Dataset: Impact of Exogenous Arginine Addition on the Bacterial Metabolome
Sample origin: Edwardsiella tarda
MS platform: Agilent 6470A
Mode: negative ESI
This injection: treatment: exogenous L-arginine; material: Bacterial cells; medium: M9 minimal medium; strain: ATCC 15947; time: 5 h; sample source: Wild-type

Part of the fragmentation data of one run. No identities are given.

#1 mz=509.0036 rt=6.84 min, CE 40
174.9549: 3154
218.1194: 10000
304.9124: 3345
388.9887: 3635
408.9873: 2786
428.9864: 2040
448.9978: 2971
468.9923: 2820
488.9920: 2744
508.9984: 6758

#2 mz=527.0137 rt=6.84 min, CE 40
152.9944: 3132
218.1152: 5996
290.9872: 3279
314.9872: 4285
362.9863: 4050
446.9935: 5317
467.0046: 4221
486.9992: 4792
507.0027: 4924
527.0068: 10000

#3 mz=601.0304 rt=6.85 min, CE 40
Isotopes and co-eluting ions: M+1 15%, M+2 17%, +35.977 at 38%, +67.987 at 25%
78.9579: 4062
267.1966: 10000
268.2004: 6089
269.2126: 3777
326.9872: 4761
376.9826: 6597
396.9887: 6621
437.0038: 3904
464.2390: 6836
465.2450: 6821

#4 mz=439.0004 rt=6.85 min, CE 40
264.9896: 2279
302.9869: 2593
330.9806: 2270
338.9821: 5873
350.9898: 3062
352.9834: 2673
358.9922: 6932
378.9793: 10000
398.9843: 6847
418.9901: 8534

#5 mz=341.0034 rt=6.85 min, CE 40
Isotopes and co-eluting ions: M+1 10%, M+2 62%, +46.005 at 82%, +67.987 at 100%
204.9899: 1762
216.9882: 3881
236.9956: 2868
252.9882: 7925
254.9858: 6145
272.9961: 3527
280.9855: 4316
290.9843: 3917
300.9880: 10000
320.9958: 8305

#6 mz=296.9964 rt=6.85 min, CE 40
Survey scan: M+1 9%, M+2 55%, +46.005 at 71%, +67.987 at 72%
92.9266: 613
178.9914: 547
190.9913: 1047
217.7878: 2952
228.9884: 3428
229.1797: 792
248.9957: 1772
256.9826: 4514
276.9886: 4648
296.9957: 10000

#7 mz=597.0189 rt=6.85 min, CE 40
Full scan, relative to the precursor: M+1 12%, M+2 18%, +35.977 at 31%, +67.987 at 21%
314.9866: 7900
332.9968: 10000
352.9998: 8892
364.9838: 8525
373.0080: 8047
384.9905: 5898
452.9998: 6963
457.0037: 5791
577.0154: 6201
597.0109: 6851

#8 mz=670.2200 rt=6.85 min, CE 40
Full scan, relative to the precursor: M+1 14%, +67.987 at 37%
78.9578: 1201
112.9839: 2263
155.1065: 806
196.0367: 717
217.8359: 2842
217.8628: 2603
251.2006: 1257
269.2122: 10000
466.2578: 6934
534.2457: 1704

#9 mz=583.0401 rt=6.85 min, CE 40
146.9602: 4250
174.9552: 10000
242.9431: 4333
310.9314: 1671
338.9840: 2137
358.9937: 1582
378.9192: 895
378.9994: 1539
399.0069: 1163
419.0143: 751

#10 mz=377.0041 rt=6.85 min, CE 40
104.9525: 5056
240.9893: 5113
268.9853: 3094
288.9885: 4481
290.9848: 7823
296.9949: 4222
316.9882: 5443
328.9815: 4664
336.9958: 5321
356.9856: 10000

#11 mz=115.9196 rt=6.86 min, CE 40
99.9246: 4087
100.9247: 143
115.9197: 10000

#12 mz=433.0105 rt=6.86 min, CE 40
268.9439: 3191
276.9891: 1815
284.9739: 10000
312.9921: 1589
352.9806: 3569
364.9863: 1637
372.9873: 2495
392.9864: 3718
412.9861: 3723
433.0075: 9058
